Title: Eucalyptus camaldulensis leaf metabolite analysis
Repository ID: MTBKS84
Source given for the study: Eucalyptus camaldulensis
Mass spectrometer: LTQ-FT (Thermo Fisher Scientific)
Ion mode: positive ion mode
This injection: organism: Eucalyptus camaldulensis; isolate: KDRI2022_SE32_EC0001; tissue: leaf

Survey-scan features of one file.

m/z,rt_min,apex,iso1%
428.213,23.54,2.6e4,-
810.372,23.54,2.4e4,-
810.401,23.54,2.3e4,-
657.071,23.54,2.0e4,30
433.169,23.54,1.9e4,25
508.538,23.54,1.7e4,40
393.176,23.54,1.6e4,-
271.188,23.54,1.5e4,-
469.354,23.54,1.2e4,-
954.062,23.54,1.2e4,46
371.168,23.57,4.5e4,21
350.181,23.57,4.4e4,15
308.002,23.57,4.2e4,-
236.184,23.57,2.3e4,-
349.186,23.57,2.1e4,27
249.206,23.57,1.1e4,-
555.205,23.60,4.0e4,21
355.128,23.63,2.3e4,-
687.285,23.63,1.6e4,-
397.147,23.66,4.9e4,16
392.192,23.66,4.7e4,-
427.122,23.68,1.3e4,-
422.166,23.68,1.2e4,-
406.165,23.71,1.3e4,-
509.224,23.75,7.1e4,19
406.111,23.75,1.6e4,-
401.156,23.75,1.5e4,-
509.206,23.75,1.1e4,-
443.168,23.77,1.8e4,-
452.213,23.77,1.2e4,-
506.222,23.83,3.3e4,-
517.226,23.83,2.8e4,-
847.383,23.83,1.5e4,-
230.086,23.83,1.3e4,-
669.261,23.85,5.9e4,38
512.271,23.85,5.5e4,-
495.244,23.85,4.6e4,-
441.174,23.85,4.6e4,-
699.292,23.85,3.3e4,-
491.213,23.85,3.0e4,32
612.247,23.85,2.7e4,-
715.271,23.85,2.7e4,27
379.039,23.85,2.4e4,-
354.107,23.85,2.3e4,-
749.322,23.85,2.3e4,-
523.187,23.85,2.3e4,78
869.314,23.85,2.2e4,42
864.410,23.85,2.2e4,37
948.445,23.85,2.2e4,-
810.904,23.85,2.0e4,-
1125.688,23.85,1.8e4,-
311.995,23.85,1.8e4,-
357.186,23.85,1.7e4,-
695.321,23.85,1.6e4,-
411.163,23.85,1.6e4,-
688.235,23.85,1.6e4,-
436.218,23.85,1.5e4,-
869.347,23.85,1.5e4,-
855.335,23.85,1.1e4,-
795.328,23.85,1.1e4,-
303.142,23.85,1.1e4,-
361.141,23.88,5.3e4,36
339.165,23.88,4.1e4,-
692.266,23.88,2.7e4,-
501.201,23.88,1.9e4,-
361.131,23.88,1.7e4,-
361.155,23.88,1.6e4,-
406.208,23.88,1.5e4,-
696.298,23.90,5.0e4,77
855.386,23.90,4.2e4,50
865.377,23.90,2.3e4,86
861.346,23.90,1.8e4,-
619.318,23.90,1.8e4,-
358.641,23.90,1.5e4,-
979.496,23.90,1.2e4,-
539.530,23.90,1.1e4,-
694.317,23.92,5.4e4,-
339.165,23.92,4.6e4,-
947.441,23.92,3.5e4,-
376.028,23.92,3.0e4,-
1037.467,23.92,2.3e4,-
1053.431,23.92,2.2e4,72
641.300,23.92,1.7e4,-
501.219,23.92,1.7e4,-
695.342,23.92,1.5e4,-
403.158,23.92,1.4e4,-
610.212,23.92,1.2e4,-
721.288,23.95,2.9e4,-
527.720,23.95,2.2e4,-
741.317,23.95,1.3e4,-
440.149,23.95,1.1e4,-
358.139,23.97,3.2e4,-
839.354,23.97,3.2e4,-
230.086,23.97,1.5e4,-
535.187,23.99,2.8e4,-
834.399,23.99,2.1e4,-
715.208,23.99,1.8e4,-
271.188,23.99,1.5e4,-
496.222,23.99,1.5e4,-
710.288,24.02,6.0e4,-
543.156,24.02,4.2e4,-
855.292,24.02,2.8e4,-
366.108,24.02,2.7e4,-
258.568,24.07,2.2e4,-
556.165,24.07,1.2e4,-
539.623,24.07,1.1e4,-
394.590,24.10,4.2e4,40
534.183,24.10,2.9e4,-
543.136,24.10,1.3e4,66
456.190,24.13,1.7e4,-
369.152,24.13,1.7e4,-
723.248,24.13,1.3e4,-
380.033,24.16,5.9e4,-
480.715,24.16,3.9e4,49
372.123,24.16,2.7e4,26
731.116,24.16,2.0e4,-
444.208,24.16,1.2e4,-
377.075,24.19,7.1e4,14
905.222,24.19,5.5e4,111
355.087,24.19,5.3e4,13
355.110,24.19,3.9e4,15
1082.270,24.19,3.0e4,105
963.379,24.19,2.8e4,65
374.076,24.19,2.5e4,-
905.165,24.19,1.5e4,84
905.202,24.19,1.4e4,-
551.135,24.19,1.4e4,-
337.092,24.19,1.3e4,-
1085.199,24.19,1.2e4,-
803.260,24.19,1.1e4,-
355.115,24.19,1.1e4,-
731.199,24.22,5.6e4,34
372.119,24.22,4.8e4,14
726.189,24.22,4.1e4,36
726.213,24.22,2.9e4,34
356.110,24.22,2.6e4,-
728.136,24.22,2.0e4,66
1101.243,24.22,1.9e4,43
258.568,24.22,1.7e4,-
728.159,24.22,1.4e4,-
987.966,24.22,1.4e4,-
663.137,24.25,2.6e4,34
379.039,24.25,2.0e4,-
753.164,24.25,1.9e4,-
236.184,24.25,1.8e4,-
747.146,24.25,1.2e4,-
377.081,24.28,3.7e4,-
235.177,24.31,4.1e4,16
376.028,24.31,2.8e4,-
705.201,24.31,2.0e4,-
406.165,24.31,1.6e4,-
271.188,24.31,1.6e4,-
375.128,24.34,3.5e4,41
746.252,24.34,2.1e4,-
531.206,24.34,1.3e4,-
751.168,24.34,1.2e4,-
751.208,24.36,5.5e4,33
351.105,24.36,2.1e4,-
526.250,24.36,1.9e4,-
421.168,24.39,2.8e4,-
463.179,24.42,6.0e4,26
458.224,24.42,4.7e4,-
392.161,24.42,1.1e4,-
743.275,24.45,7.1e4,30
766.278,24.45,7.0e4,35
315.071,24.45,3.8e4,-
771.193,24.45,3.6e4,34
738.320,24.45,2.7e4,44
333.082,24.45,2.5e4,-
397.100,24.45,2.1e4,-
427.122,24.45,2.0e4,-
771.219,24.45,2.0e4,-
375.119,24.45,2.0e4,-
766.237,24.45,1.7e4,62
380.123,24.45,1.6e4,-
397.116,24.45,1.6e4,-
422.166,24.45,1.5e4,-
983.404,24.45,1.4e4,-
347.170,24.45,1.3e4,-
392.145,24.45,1.3e4,-
837.302,24.45,1.3e4,-
438.137,24.45,1.2e4,-
762.284,24.45,1.1e4,-
394.102,24.45,1.1e4,-
749.251,24.45,1.1e4,-
766.297,24.45,1.1e4,-
364.188,24.48,3.2e4,16
369.157,24.48,2.3e4,-
364.201,24.48,2.1e4,-
743.237,24.48,1.2e4,-
369.143,24.51,2.7e4,28
710.361,24.51,1.9e4,-
388.161,24.51,1.5e4,-
249.206,24.51,1.3e4,-
405.174,24.53,5.1e4,-
799.265,24.53,4.0e4,-
715.316,24.53,3.5e4,-
794.310,24.53,2.9e4,43
766.351,24.53,2.9e4,-
496.239,24.53,2.1e4,-
603.326,24.53,1.8e4,-
581.200,24.53,1.6e4,-
795.270,24.53,1.3e4,-
393.116,24.53,1.2e4,-
799.222,24.53,1.2e4,-
509.175,24.53,1.1e4,-
487.193,24.53,1.1e4,-
771.306,24.56,4.7e4,31
420.175,24.56,4.0e4,16
420.193,24.56,3.0e4,21
822.341,24.56,2.8e4,48
271.188,24.56,1.3e4,-
827.297,24.58,2.9e4,50
425.130,24.58,2.5e4,22
370.156,24.58,1.7e4,-
713.194,24.58,1.2e4,-
506.188,24.61,4.0e4,19
422.134,24.61,1.2e4,-
262.084,24.61,1.2e4,-
511.143,24.63,3.9e4,-
376.028,24.63,2.5e4,-
379.039,24.63,2.1e4,-
609.272,24.63,1.5e4,-
487.113,24.63,1.5e4,-
501.195,24.66,3.4e4,21
496.239,24.66,2.7e4,-
458.224,24.66,1.7e4,-
357.152,24.69,1.7e4,-
377.178,24.69,1.1e4,-
471.148,24.72,1.1e4,-
611.162,24.76,7.5e4,36
512.271,24.76,7.1e4,20
517.226,24.76,5.6e4,36
495.244,24.76,4.1e4,27
633.144,24.76,3.6e4,-
374.145,24.76,2.4e4,-
379.100,24.76,1.7e4,-
531.206,24.76,1.5e4,-
379.039,24.79,2.3e4,-
526.250,24.79,2.2e4,-
271.188,24.79,1.5e4,-
809.083,24.79,1.1e4,-
517.190,24.79,1.1e4,-
811.922,24.79,1.1e4,-
373.184,24.82,5.0e4,14
377.042,24.82,2.9e4,-
677.243,24.82,1.9e4,-
433.169,24.82,1.2e4,-
512.234,24.82,1.1e4,-
805.112,24.82,1.1e4,-
235.177,24.85,4.0e4,-
672.288,24.85,3.0e4,37
411.163,24.88,6.6e4,-
406.208,24.88,5.7e4,-
424.217,24.88,1.5e4,-
400.218,24.88,1.3e4,-
406.196,24.88,1.2e4,-
368.228,24.91,3.2e4,-
386.058,24.91,2.9e4,17
236.184,24.91,1.9e4,-
446.200,24.91,1.6e4,-
695.227,24.91,1.2e4,-
481.229,24.95,6.2e4,23
503.211,24.95,5.4e4,29
498.255,24.95,3.8e4,26
652.172,24.95,3.2e4,34
427.085,24.95,3.0e4,-
647.216,24.95,2.7e4,-
804.128,24.95,2.5e4,39
669.198,24.99,3.6e4,21
674.154,24.99,2.9e4,-
668.137,24.99,2.8e4,18
635.145,24.99,2.6e4,31
657.127,24.99,2.5e4,31
673.092,24.99,1.8e4,31
664.243,24.99,1.4e4,-
651.111,24.99,1.2e4,40
393.210,24.99,1.2e4,-
996.198,24.99,1.1e4,-
351.049,25.02,3.0e4,-
501.198,25.02,1.7e4,-
469.354,25.02,1.1e4,-
1119.729,25.05,1.1e4,-
581.151,25.09,2.2e4,-
273.097,25.09,1.9e4,-
429.138,25.09,1.4e4,-
729.314,25.12,1.5e4,-
463.180,25.12,1.4e4,-
510.255,25.12,1.1e4,-
412.166,25.14,4.0e4,-
380.033,25.17,7.4e4,-
412.219,25.17,4.1e4,-
733.208,25.17,3.2e4,41
734.270,25.17,2.6e4,-
417.174,25.17,2.5e4,-
400.219,25.17,2.0e4,-
405.174,25.17,1.8e4,-
739.225,25.17,1.6e4,-
469.355,25.17,1.2e4,-
389.181,25.19,7.0e4,-
899.319,25.19,4.3e4,-
794.367,25.19,3.8e4,36
815.304,25.19,3.5e4,-
894.364,25.19,3.4e4,-
777.356,25.19,3.0e4,-
408.155,25.19,2.9e4,-
997.459,25.19,2.6e4,-
602.242,25.19,2.1e4,-
799.294,25.22,4.9e4,33
794.339,25.22,4.9e4,33
799.322,25.22,3.5e4,-
378.025,25.22,3.2e4,15
227.124,25.22,2.1e4,-
699.219,25.24,7.3e4,30
227.128,25.24,6.8e4,11
376.033,25.24,1.6e4,-
678.299,25.24,1.3e4,-
699.185,25.24,1.2e4,-
506.169,25.24,1.1e4,-
971.310,25.24,1.1e4,-
661.272,25.27,3.1e4,47
683.254,25.27,2.9e4,24
378.031,25.27,1.9e4,-
705.237,25.27,1.6e4,-
359.747,25.27,1.3e4,-
511.125,25.27,1.3e4,-
568.250,25.27,1.1e4,-
273.092,25.29,5.8e4,10
308.001,25.29,5.5e4,11
512.146,25.29,2.3e4,-
273.094,25.32,4.5e4,15
376.028,25.32,3.4e4,-
273.100,25.32,2.9e4,-
589.151,25.32,2.5e4,-
464.214,25.32,1.9e4,-
271.188,25.32,1.9e4,-
584.256,25.32,1.5e4,-
589.211,25.32,1.4e4,-
314.124,25.32,1.4e4,-
612.210,25.32,1.4e4,-
496.240,25.32,1.4e4,-
583.134,25.34,3.0e4,-
624.161,25.34,2.4e4,57
855.226,25.34,2.2e4,-
351.105,25.34,1.7e4,-
346.150,25.34,1.6e4,-
526.251,25.34,1.5e4,-
439.103,25.34,1.3e4,-
404.228,25.37,4.9e4,-
409.184,25.37,4.6e4,25
378.025,25.37,2.7e4,-
311.995,25.37,2.0e4,-
451.218,25.37,1.6e4,-
434.124,25.37,1.3e4,-
610.212,25.37,1.3e4,-
409.172,25.37,1.2e4,-
441.234,25.39,4.1e4,-
473.200,25.39,2.0e4,-
393.097,25.39,1.7e4,-
468.245,25.39,1.5e4,-
463.216,25.42,5.0e4,28
484.276,25.42,2.7e4,-
404.156,25.42,2.1e4,-
489.231,25.42,1.7e4,-
409.111,25.42,1.6e4,-
627.263,25.42,1.2e4,-
333.191,25.45,6.1e4,21
441.234,25.45,4.9e4,-
458.260,25.45,2.4e4,-
605.222,25.45,1.3e4,-
333.183,25.45,1.3e4,-
600.266,25.45,1.2e4,-
326.181,25.45,1.1e4,-
331.137,25.49,1.7e4,-
469.169,25.49,1.6e4,-
348.173,25.49,1.5e4,-
395.095,25.49,1.2e4,-
329.159,25.52,4.2e4,-
452.228,25.52,2.9e4,-
364.191,25.52,1.6e4,-
329.160,25.55,4.5e4,-
369.143,25.55,3.3e4,-
710.361,25.55,3.2e4,-
364.188,25.55,2.9e4,-
369.157,25.55,2.2e4,16
347.162,25.55,2.2e4,18
311.149,25.55,1.9e4,-
715.281,25.55,1.7e4,-
364.202,25.55,1.7e4,-
293.120,25.55,1.6e4,-
718.293,25.55,1.5e4,-
425.175,25.58,3.4e4,-
833.332,25.58,3.2e4,67
723.248,25.58,2.8e4,35
379.039,25.58,2.7e4,-
828.377,25.58,1.9e4,26
833.404,25.58,1.4e4,-
657.289,25.61,3.6e4,64
889.404,25.61,3.1e4,96
482.252,25.61,2.9e4,-
